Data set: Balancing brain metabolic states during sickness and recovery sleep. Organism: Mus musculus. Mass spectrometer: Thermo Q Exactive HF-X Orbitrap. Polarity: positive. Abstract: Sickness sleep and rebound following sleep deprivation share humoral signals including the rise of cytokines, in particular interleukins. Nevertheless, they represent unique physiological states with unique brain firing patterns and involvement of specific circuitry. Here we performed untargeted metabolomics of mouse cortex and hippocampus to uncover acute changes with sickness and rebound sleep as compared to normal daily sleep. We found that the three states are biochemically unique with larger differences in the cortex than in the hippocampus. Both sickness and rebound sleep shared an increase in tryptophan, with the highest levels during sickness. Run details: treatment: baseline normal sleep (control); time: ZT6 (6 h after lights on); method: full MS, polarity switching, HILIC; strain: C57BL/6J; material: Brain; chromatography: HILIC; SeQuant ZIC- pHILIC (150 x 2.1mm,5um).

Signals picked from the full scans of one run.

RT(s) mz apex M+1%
358 212.0768 2.0e5 -
358 139.1253 1.3e5 -
358 143.0703 1.3e5 -
359 212.0901 1.1e6 -
359 139.1221 5.4e5 -
359 139.1123 3.2e5 -
359 410.1839 1.3e5 -
359 139.1273 1.3e5 -
361 212.1007 6.8e5 -
361 180.1455 2.4e5 -
362 138.1157 3.3e6 -
362 122.0811 2.3e6 -
362 136.0215 1.4e6 -
362 212.0694 6.5e5 -
362 204.1230 1.6e5 -
362 137.1123 1.4e5 -
363 190.1073 2.8e6 -
363 132.1019 1.9e6 -
363 212.1125 2.3e5 -
364 104.1069 6.4e5 -
364 98.0712 5.5e5 -
365 86.0600 1.2e6 -
369 144.1383 7.2e5 -
369 319.1148 3.5e5 -
369 218.0787 1.5e5 -
369 83.0855 1.3e5 -
370 190.1072 2.7e6 -
370 212.1208 6.0e5 -
370 287.0150 2.0e5 -
371 135.1015 3.0e6 -
371 212.0982 1.7e6 -
371 212.1017 7.6e5 -
371 304.1151 5.5e5 -
372 434.1213 1.2e5 -
373 223.0340 7.4e5 -
373 279.0292 3.4e5 -
373 139.1127 3.2e5 -
373 160.9665 1.5e5 -
374 538.1612 2.2e5 -
375 239.1058 3.2e5 -
375 174.1488 3.1e5 -
378 135.1015 3.1e6 -
378 139.1222 8.4e5 -
378 139.1063 5.2e5 -
378 104.0724 1.7e5 -
378 104.0789 1.6e5 -
378 417.1406 1.5e5 -
378 139.1089 1.4e5 -
378 125.1001 1.3e5 -
378 138.1125 1.2e5 -
379 339.1635 1.4e6 -
379 350.2063 6.2e5 -
379 91.1069 5.5e5 -
379 443.1369 1.6e5 -
380 122.0811 2.4e6 5
380 212.0892 9.3e5 -
380 377.2502 3.8e5 -
380 183.1016 2.8e5 -
380 217.0963 1.6e5 -
380 126.0548 1.6e5 -
380 521.1145 1.3e5 -
380 234.1850 1.2e5 -
381 138.0486 1.5e6 -
381 74.0866 2.8e5 -
381 637.5103 2.3e5 -
381 138.1220 2.0e5 -
381 137.1123 1.7e5 -
381 212.0782 1.7e5 -
381 212.1072 1.6e5 -
381 178.0579 1.5e5 -
382 210.1336 2.1e6 -
382 212.1192 7.5e5 -
382 250.9875 1.5e5 -
382 665.5414 1.5e5 -
382 277.1988 1.4e5 -
383 218.1103 2.9e5 -
383 200.2371 1.5e5 -
386 212.1212 6.6e5 -
386 156.0750 6.3e5 -
386 156.0676 5.0e5 -
386 356.1165 3.3e5 -
387 110.0713 3.2e6 -
387 151.0978 3.2e6 -
387 101.0709 3.0e6 -
387 152.0818 2.9e6 -
387 136.0869 2.8e6 -
387 175.0978 2.8e6 -
387 170.0924 2.7e6 -
387 155.0928 2.6e6 -
387 113.0709 2.6e6 -
387 149.0822 2.6e6 -
387 163.0978 2.5e6 -
387 114.0662 2.5e6 -
387 164.0931 2.4e6 -
387 217.1195 2.4e6 -
387 156.0759 2.4e6 -
387 206.1036 2.4e6 -
387 138.0662 2.3e6 -
387 167.0927 2.3e6 -
387 193.1084 2.3e6 -
387 154.0975 2.2e6 -
387 194.1036 2.1e6 -
387 202.1087 2.0e6 -
387 219.0987 1.9e6 -
387 166.0974 1.9e6 -
387 188.0930 1.9e6 -
387 195.0877 1.9e6 -
387 169.1084 1.9e6 -
387 141.0771 1.9e6 -
387 181.1083 1.9e6 -
387 176.0930 1.9e6 -
387 153.0771 1.7e6 -
387 142.0611 1.7e6 -
387 220.1192 1.6e6 -
387 161.0822 1.6e6 -
387 83.0603 1.6e6 -
387 191.0927 1.5e6 -
387 168.0767 1.5e6 -
387 208.1192 1.5e6 -
387 128.0818 1.4e6 -
387 164.0819 1.4e6 -
387 97.0760 1.4e6 -
387 117.0658 1.4e6 -
387 180.0879 1.4e6 -
387 218.1035 1.4e6 -
387 99.0553 1.4e6 -
387 99.0665 1.4e6 -
387 178.1087 1.4e6 -
387 145.0971 1.4e6 -
387 197.1032 1.3e6 -
387 150.0663 1.3e6 -
387 150.0774 1.3e6 -
387 209.1034 1.3e6 -
387 183.0876 1.2e6 -
387 232.1191 1.2e6 -
387 108.0556 1.2e6 -
387 125.0821 1.2e6 -
387 95.0604 1.1e6 -
387 101.0346 1.1e6 -
387 192.0880 1.1e6 -
387 229.1195 1.1e6 -
387 127.0614 1.1e6 -
387 215.1037 1.1e6 -
387 174.0774 1.1e6 -
387 203.1039 1.1e6 -
387 111.0553 1.1e6 -
387 233.1144 1.1e6 -
387 102.0662 1.0e6 -
387 131.0815 1.0e6 -
387 129.0658 1.0e6 -
387 182.0924 1.0e6 -
387 100.0505 1.0e6 -
387 205.1084 9.8e5 -
387 177.0770 9.7e5 -
387 241.1194 8.9e5 -
387 141.0658 8.8e5 -
387 162.0774 8.7e5 -
387 100.0393 8.7e5 -
387 178.0974 8.7e5 -
387 143.0815 8.7e5 -
387 247.1300 8.6e5 -
387 184.1080 8.6e5 -
387 148.0868 8.1e5 -
387 245.1144 8.1e5 -
387 177.1134 7.9e5 -
387 135.0665 7.8e5 -
387 127.0866 7.7e5 -
387 171.0877 7.7e5 -
387 235.1301 7.6e5 -
387 224.1140 7.5e5 -
387 152.0931 7.5e5 -
387 144.0767 7.5e5 -
387 223.1187 7.4e5 -
387 182.1036 7.2e5 -
387 169.0720 7.2e5 -
387 189.1134 7.1e5 -
387 204.1241 7.1e5 -
387 181.0719 7.1e5 -
387 214.1084 7.0e5 -
387 112.0505 6.7e5 -
387 151.0615 6.7e5 -
387 187.0978 6.7e5 -
387 221.1144 6.7e5 -
387 259.1298 6.7e5 -
387 124.0506 6.7e5 -
387 158.0923 6.4e5 -
387 221.1032 6.4e5 -
387 139.0978 6.4e5 -
387 222.1347 6.4e5 -
387 230.1036 6.3e5 -
387 248.1139 6.3e5 -
387 146.0924 6.3e5 -
387 211.1188 6.3e5 -
387 244.1305 6.2e5 -
387 207.0876 6.2e5 -
387 210.0987 6.1e5 -
387 227.1039 6.1e5 -
387 203.0925 6.1e5 -
387 166.0723 6.1e5 -
387 196.1193 6.0e5 -
